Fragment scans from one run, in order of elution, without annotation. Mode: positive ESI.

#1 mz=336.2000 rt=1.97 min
idx,ProductMz,rel. int.
1,97.034,16
2,101.106,12
3,113.077,14
4,115.125,10
5,123.089,11
6,222.129,11
7,248.217,10
8,276.232,15
9,278.312,15
10,290.273,13
11,300.297,8
12,301.234,9
13,318.252,100
14,319.228,62

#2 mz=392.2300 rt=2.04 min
idx,ProductMz,rel. int.
1,97.084,22
2,99.058,26
3,111.061,13
4,113.073,24
5,115.090,13
6,123.111,12
7,127.090,13
8,149.093,12
9,157.113,23
10,332.322,17
11,356.189,13
12,357.218,35
13,374.312,62
14,375.200,100

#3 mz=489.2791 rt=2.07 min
idx,ProductMz,rel. int.
1,356.992,10
2,359.160,17
3,369.346,12
4,391.197,17
5,401.326,10
6,427.278,11
7,429.301,15
8,431.126,18
9,453.433,15
10,454.325,18
11,470.499,14
12,471.348,90
13,472.287,100
14,480.883,93

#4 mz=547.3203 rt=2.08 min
idx,ProductMz,rel. int.
1,361.273,11
2,417.279,51
3,427.276,14
4,449.132,16
5,459.192,20
6,487.245,24
7,489.302,30
8,503.395,14
9,511.327,14
10,512.304,20
11,528.608,41
12,529.357,100
13,530.293,66
14,538.885,22

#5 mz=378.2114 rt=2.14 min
idx,ProductMz,rel. int.
1,97.005,50
2,99.053,68
3,111.146,29
4,113.120,41
5,115.151,59
6,123.117,19
7,137.152,19
8,141.147,28
9,142.132,15
10,157.179,60
11,248.252,36
12,343.202,45
13,360.441,94
14,361.229,100

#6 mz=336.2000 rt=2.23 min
idx,ProductMz,rel. int.
1,97.134,10
2,99.128,8
3,101.086,11
4,113.070,10
5,115.085,13
6,123.167,10
7,157.072,8
8,179.051,8
9,276.241,12
10,290.355,9
11,294.171,8
12,301.220,19
13,318.192,100
14,319.217,55

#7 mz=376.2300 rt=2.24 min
idx,ProductMz,rel. int.
1,99.043,35
2,111.081,7
3,113.105,7
4,123.092,8
5,157.000,50
6,169.093,7
7,171.089,5
8,299.172,7
9,313.216,9
10,331.216,8
11,341.213,39
12,357.341,5
13,358.325,24
14,359.156,100

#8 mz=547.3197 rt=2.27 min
idx,ProductMz,rel. int.
1,374.308,6
2,417.296,16
3,459.389,8
4,483.189,6
5,487.191,12
6,489.315,12
7,503.262,8
8,511.297,7
9,512.377,15
10,515.266,10
11,529.189,100
12,530.201,73
13,538.836,11
14,547.314,52

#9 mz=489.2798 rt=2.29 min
idx,ProductMz,rel. int.
1,359.204,13
2,401.276,15
3,425.316,13
4,429.315,10
5,431.215,13
6,443.378,12
7,445.317,9
8,453.292,12
9,454.201,14
10,457.318,10
11,470.316,12
12,471.281,100
13,472.305,54
14,480.758,90

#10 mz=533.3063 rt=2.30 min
idx,ProductMz,rel. int.
1,327.214,7
2,403.368,25
3,445.335,12
4,473.387,17
5,475.412,14
6,487.193,10
7,488.318,8
8,498.374,20
9,501.395,13
10,514.429,12
11,515.358,75
12,516.336,48
13,521.995,8
14,524.835,100

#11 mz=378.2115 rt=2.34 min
idx,ProductMz,rel. int.
1,97.058,33
2,99.048,66
3,101.048,25
4,111.129,32
5,115.157,34
6,123.073,24
7,141.183,25
8,157.109,44
9,248.121,20
10,318.301,20
11,343.202,30
12,360.275,89
13,361.199,77
14,378.210,100

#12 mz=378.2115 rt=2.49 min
idx,ProductMz,rel. int.
1,97.046,49
2,99.094,56
3,101.091,30
4,111.141,25
5,113.058,35
6,115.039,41
7,123.112,46
8,125.154,18
9,137.091,15
10,141.089,38
11,157.084,53
12,248.191,32
13,360.213,100
14,361.193,71

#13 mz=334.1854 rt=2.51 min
idx,ProductMz,rel. int.
1,97.119,35
2,99.052,24
3,101.130,33
4,109.102,19
5,113.104,18
6,115.070,22
7,149.084,14
8,157.142,15
9,167.115,17
10,169.165,28
11,171.073,20
12,302.187,44
13,316.235,44
14,317.181,100

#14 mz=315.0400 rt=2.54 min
idx,ProductMz,rel. int.
1,169.142,4
2,181.015,3
3,187.109,6
4,219.167,6
5,227.109,5
6,255.055,13
7,257.077,4
8,269.223,13
9,279.218,6
10,283.025,100
11,287.225,14
12,297.172,62
13,298.235,14

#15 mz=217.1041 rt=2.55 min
idx,ProductMz,rel. int.
1,119.149,15
2,133.066,9
3,155.132,6
4,157.116,37
5,158.074,30
6,159.134,28
7,171.088,7
8,173.187,45
9,183.068,11
10,185.113,3
11,189.143,44
12,199.153,100

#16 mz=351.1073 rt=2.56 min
idx,ProductMz,rel. int.
1,123.054,27
2,179.149,10
3,193.152,16
4,237.124,36
5,249.186,16
6,251.164,25
7,263.149,20
8,289.237,13
9,291.098,53
10,293.116,37
11,305.202,11
12,315.262,15
13,319.149,21
14,333.166,100

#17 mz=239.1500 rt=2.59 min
idx,ProductMz,rel. int.
1,89.060,28
2,133.059,100
3,151.061,10
4,177.104,32
5,181.004,3
6,195.121,9
7,207.161,3
8,221.105,18

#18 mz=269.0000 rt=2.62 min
idx,ProductMz,rel. int.
1,104.992,100
2,186.912,8
3,186.995,31
4,193.131,4

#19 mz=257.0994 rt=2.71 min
idx,ProductMz,rel. int.
1,137.148,8
2,159.096,100
3,169.174,11
4,175.013,79
5,197.183,19
6,199.112,10
7,211.140,23
8,213.205,15
9,215.026,12
10,221.177,15
11,224.999,21
12,238.222,11
13,239.152,88
14,240.266,23

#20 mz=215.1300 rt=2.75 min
idx,ProductMz,rel. int.
1,119.046,33
2,125.145,12
3,145.166,5
4,155.039,19
5,167.071,8
6,169.206,21
7,171.127,11
8,173.161,25
9,181.119,6
10,183.150,8
11,185.153,6
12,187.040,16
13,196.966,100
14,198.092,10

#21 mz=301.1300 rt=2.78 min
idx,ProductMz,rel. int.
1,132.938,9
2,155.036,10
3,197.184,40
4,201.085,8
5,213.197,23
6,219.029,32
7,227.212,13
8,241.096,30
9,255.146,34
10,257.153,26
11,259.242,10
12,269.164,14
13,283.133,100
14,284.190,37

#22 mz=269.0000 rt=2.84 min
idx,ProductMz,rel. int.
1,123.085,32
2,155.180,10
3,169.185,17
4,181.123,38
5,187.003,74
6,191.237,10
7,195.221,9
8,209.131,22
9,211.241,12
10,223.217,14
11,233.242,19
12,237.155,9
13,251.185,100
14,252.236,11

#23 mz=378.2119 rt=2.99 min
idx,ProductMz,rel. int.
1,97.046,40
2,99.085,46
3,101.123,34
4,111.116,24
5,113.103,37
6,115.078,44
7,123.151,24
8,141.131,19
9,157.102,60
10,231.188,19
11,248.107,29
12,343.194,31
13,360.258,95
14,361.193,100

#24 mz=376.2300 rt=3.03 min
idx,ProductMz,rel. int.
1,97.091,14
2,99.062,38
3,113.078,13
4,115.090,7
5,123.073,7
6,153.139,6
7,157.069,55
8,169.108,11
9,299.136,7
10,331.143,7
11,341.201,43
12,357.339,7
13,359.208,100
14,376.235,15

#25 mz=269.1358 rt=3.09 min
idx,ProductMz,rel. int.
1,123.127,20
2,137.163,9
3,165.159,7
4,169.174,10
5,181.156,10
6,191.206,6
7,195.234,6
8,197.135,10
9,209.215,27
10,211.171,11
11,223.236,17
12,227.137,6
13,233.231,22
14,251.172,100

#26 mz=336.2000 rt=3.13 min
idx,ProductMz,rel. int.
1,97.083,15
2,111.060,7
3,115.076,11
4,131.089,11
5,222.102,10
6,248.249,6
7,262.158,8
8,276.236,16
9,277.166,52
10,278.168,11
11,300.307,12
12,301.198,11
13,318.222,100
14,319.163,62

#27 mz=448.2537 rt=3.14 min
idx,ProductMz,rel. int.
1,97.090,15
2,99.050,15
3,109.084,12
4,113.043,14
5,115.029,17
6,123.085,17
7,157.123,13
8,169.072,25
9,318.245,30
10,371.245,13
11,413.253,35
12,430.367,37
13,431.202,100
14,448.259,26

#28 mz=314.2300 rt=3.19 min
idx,ProductMz,rel. int.
1,85.007,20
2,135.047,3
3,153.134,9
4,255.189,100
5,296.173,11
6,297.116,18

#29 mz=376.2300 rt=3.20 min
idx,ProductMz,rel. int.
1,99.036,33
2,101.059,5
3,109.135,5
4,111.099,6
5,113.122,12
6,115.083,7
7,141.139,6
8,157.023,45
9,169.171,6
10,246.230,5
11,331.060,5
12,341.213,39
13,358.351,26
14,359.206,100

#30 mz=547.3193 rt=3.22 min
idx,ProductMz,rel. int.
1,181.005,11
2,357.131,13
3,417.164,44
4,449.129,17
5,471.302,10
6,487.138,26
7,489.232,10
8,501.377,11
9,511.415,13
10,512.336,24
11,515.301,16
12,528.629,35
13,529.420,100
14,530.296,63

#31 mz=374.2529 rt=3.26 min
idx,ProductMz,rel. int.
1,113.060,39
2,146.117,77
3,374.253,100

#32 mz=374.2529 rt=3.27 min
idx,ProductMz,rel. int.
1,86.116,50
2,113.083,26
3,146.127,100
4,357.189,13

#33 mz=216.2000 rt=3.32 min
idx,ProductMz,rel. int.
1,87.032,22
2,100.056,100
3,146.188,5
4,158.163,5
5,160.173,5
6,170.119,6
7,171.134,4
8,172.107,4
9,173.198,6
10,174.117,5
11,180.214,6
12,188.188,9
13,198.156,91
14,199.166,72

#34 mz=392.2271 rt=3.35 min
idx,ProductMz,rel. int.
1,97.062,23
2,99.063,26
3,101.116,12
4,111.142,15
5,113.058,28
6,115.141,10
7,149.087,10
8,157.109,23
9,262.178,11
10,341.279,15
11,357.235,36
12,373.415,18
13,374.292,60
14,375.172,100

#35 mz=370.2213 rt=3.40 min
idx,ProductMz,rel. int.
1,135.123,3
2,161.079,3
3,225.097,94
4,257.325,3
5,259.277,3
6,324.253,3
7,325.197,5
8,335.245,3
9,351.247,3
10,352.267,14
11,353.258,19
12,370.226,100

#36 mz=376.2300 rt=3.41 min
idx,ProductMz,rel. int.
1,99.052,35
2,109.128,5
3,113.131,13
4,123.117,5
5,141.137,6
6,157.065,39
7,169.158,5
8,246.265,7
9,299.244,7
10,313.230,6
11,317.236,5
12,341.149,34
13,358.332,24
14,359.213,100

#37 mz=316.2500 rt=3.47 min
idx,ProductMz,rel. int.
1,85.050,20
2,155.098,8
3,257.175,100
4,298.344,5
5,299.141,19

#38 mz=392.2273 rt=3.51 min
idx,ProductMz,rel. int.
1,97.112,16
2,99.118,27
3,113.069,25
4,115.116,18
5,123.158,10
6,149.147,11
7,157.060,23
8,169.162,10
9,329.205,18
10,341.254,9
11,357.240,30
12,373.392,13
13,374.306,54
14,375.183,100

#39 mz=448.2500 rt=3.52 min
idx,ProductMz,rel. int.
1,97.048,16
2,99.021,14
3,109.047,15
4,113.041,13
5,115.036,18
6,123.076,21
7,157.028,15
8,169.091,23
9,318.192,40
10,371.194,13
11,385.121,16
12,413.225,33
13,430.320,39
14,431.218,100

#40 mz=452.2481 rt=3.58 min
idx,ProductMz,rel. int.
1,99.126,27
2,111.012,13
3,113.120,27
4,123.073,16
5,157.079,21
6,388.247,22
7,392.304,20
8,395.199,15
9,396.175,24
10,417.269,23
11,418.288,15
12,433.495,35
13,434.346,100
14,435.389,48

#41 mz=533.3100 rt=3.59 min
idx,ProductMz,rel. int.
1,403.326,35
2,435.122,21
3,445.307,15
4,456.335,14
5,469.255,19
6,473.303,34
7,475.251,25
8,497.300,18
9,498.362,27
10,501.130,15
11,514.730,22
12,515.366,100
13,516.367,82
14,524.823,72

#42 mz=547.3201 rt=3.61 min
idx,ProductMz,rel. int.
1,343.334,11
2,417.260,63
3,427.257,10
4,449.101,18
5,459.306,18
6,471.373,10
7,487.401,26
8,489.280,23
9,511.281,15
10,512.302,28
11,515.399,10
12,528.734,38
13,529.431,100
14,530.364,87

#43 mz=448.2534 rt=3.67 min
idx,ProductMz,rel. int.
1,97.048,15
2,99.048,13
3,109.054,14
4,113.074,12
5,115.074,17
6,123.014,19
7,157.173,15
8,169.073,30
9,204.204,10
10,318.296,38
11,371.137,17
12,413.225,36
13,429.428,14
14,431.248,100

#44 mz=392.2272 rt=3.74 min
idx,ProductMz,rel. int.
1,97.104,18
2,99.076,27
3,101.049,13
4,113.083,21
5,115.147,15
6,123.051,12
7,157.063,27
8,171.107,13
9,332.287,11
10,341.295,11
11,357.201,30
12,373.237,10
13,374.416,66
14,375.217,100

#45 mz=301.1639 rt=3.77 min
idx,ProductMz,rel. int.
1,123.151,16
2,153.074,8
3,213.068,8
4,223.222,9
5,227.204,7
6,240.279,24
7,241.239,16
8,255.187,27
9,257.244,15
10,259.185,8
11,265.116,12
12,273.217,8
13,283.174,100
14,284.188,19

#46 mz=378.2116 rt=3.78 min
idx,ProductMz,rel. int.
1,109.128,11
2,111.139,25
3,115.149,47
4,123.086,30
5,137.176,11
6,141.136,24
7,157.038,49
8,159.084,13
9,195.231,12
10,248.267,43
11,315.284,12
12,343.299,34
13,360.238,100
14,361.218,81

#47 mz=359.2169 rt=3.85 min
idx,ProductMz,rel. int.
1,123.047,11
2,137.075,7
3,233.202,8
4,271.158,15
5,297.296,8
6,299.268,21
7,301.258,10
8,313.226,19
9,314.234,7
10,315.196,10
11,317.240,11
12,323.021,16
13,341.257,100
14,342.201,33

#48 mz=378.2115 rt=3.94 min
idx,ProductMz,rel. int.
1,95.096,18
2,97.096,36
3,99.125,59
4,101.126,35
5,111.139,35
6,113.147,34
7,115.075,37
8,141.125,37
9,157.046,62
10,248.144,27
11,318.304,28
12,343.256,25
13,360.258,99
14,361.158,100

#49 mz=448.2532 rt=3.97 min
idx,ProductMz,rel. int.
1,97.083,17
2,99.033,17
3,109.125,12
4,113.135,13
5,115.042,14
6,123.063,14
7,157.019,14
8,169.100,25
9,318.176,37
10,371.326,14
11,403.260,11
12,413.176,33
13,429.380,17
14,431.264,100

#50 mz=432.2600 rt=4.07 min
idx,ProductMz,rel. int.
1,99.127,6
2,113.021,6
3,123.134,5
4,171.051,5
5,302.200,5
6,355.227,6
7,377.198,6
8,381.367,6
9,387.232,11
10,396.355,11
11,397.286,12
12,413.366,7
13,414.434,19
14,415.242,100

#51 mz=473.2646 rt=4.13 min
idx,ProductMz,rel. int.
1,230.243,18
2,269.143,11
3,341.089,11
4,343.218,19
5,375.117,12
6,413.211,15
7,415.310,12
8,417.281,17
9,427.182,20
10,437.283,15
11,438.288,20
12,454.417,16
13,455.280,100
14,456.265,49

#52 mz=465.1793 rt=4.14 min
idx,ProductMz,rel. int.
1,331.140,4
2,387.204,61
3,409.091,56
4,433.133,100
5,447.305,7

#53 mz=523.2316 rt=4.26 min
idx,ProductMz,rel. int.
1,307.319,13
2,309.152,14
3,335.198,16
4,393.313,37
5,409.195,17
6,423.321,13
7,425.224,22
8,435.350,25
9,463.345,46
10,465.240,86
11,487.370,14
12,488.380,15
13,504.443,36
14,505.377,100

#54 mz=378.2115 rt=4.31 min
idx,ProductMz,rel. int.
1,97.070,42
2,99.030,81
3,111.119,27
4,113.140,41
5,115.031,57
6,123.127,37
7,141.095,37
8,157.094,74
9,248.188,51
10,322.145,21
11,343.303,24
12,360.276,77
13,361.250,84
14,378.217,100

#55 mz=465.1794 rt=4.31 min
idx,ProductMz,rel. int.
1,331.177,4
2,387.205,62
3,409.102,64
4,433.192,100
5,447.327,4

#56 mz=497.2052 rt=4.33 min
idx,ProductMz,rel. int.
1,197.072,13
2,401.251,43
3,419.244,100
4,439.174,6
5,440.190,16
6,441.166,11
7,447.198,22
8,465.225,56
9,479.236,35

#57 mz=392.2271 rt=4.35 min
idx,ProductMz,rel. int.
1,97.061,18
2,99.105,27
3,109.072,10
4,113.113,23
5,115.089,10
6,123.105,12
7,157.074,28
8,329.186,13
9,341.128,15
10,356.413,10
11,357.200,28
12,373.317,15
13,374.278,67
14,375.165,100

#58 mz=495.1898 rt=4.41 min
idx,ProductMz,rel. int.
1,195.044,3
2,369.200,10
3,439.126,100

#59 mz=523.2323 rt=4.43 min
idx,ProductMz,rel. int.
1,307.166,7
2,351.237,6
3,365.295,8
4,391.230,9
5,393.309,15
6,409.337,14
7,449.203,14
8,463.394,19
9,464.746,10
10,465.378,100
11,477.405,8
12,504.720,16
13,505.521,46
14,506.298,11

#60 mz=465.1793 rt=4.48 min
idx,ProductMz,rel. int.
1,331.170,4
2,387.220,63
3,408.253,3
4,409.193,35
5,433.194,100

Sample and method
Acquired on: LTQ Velos ETD
Run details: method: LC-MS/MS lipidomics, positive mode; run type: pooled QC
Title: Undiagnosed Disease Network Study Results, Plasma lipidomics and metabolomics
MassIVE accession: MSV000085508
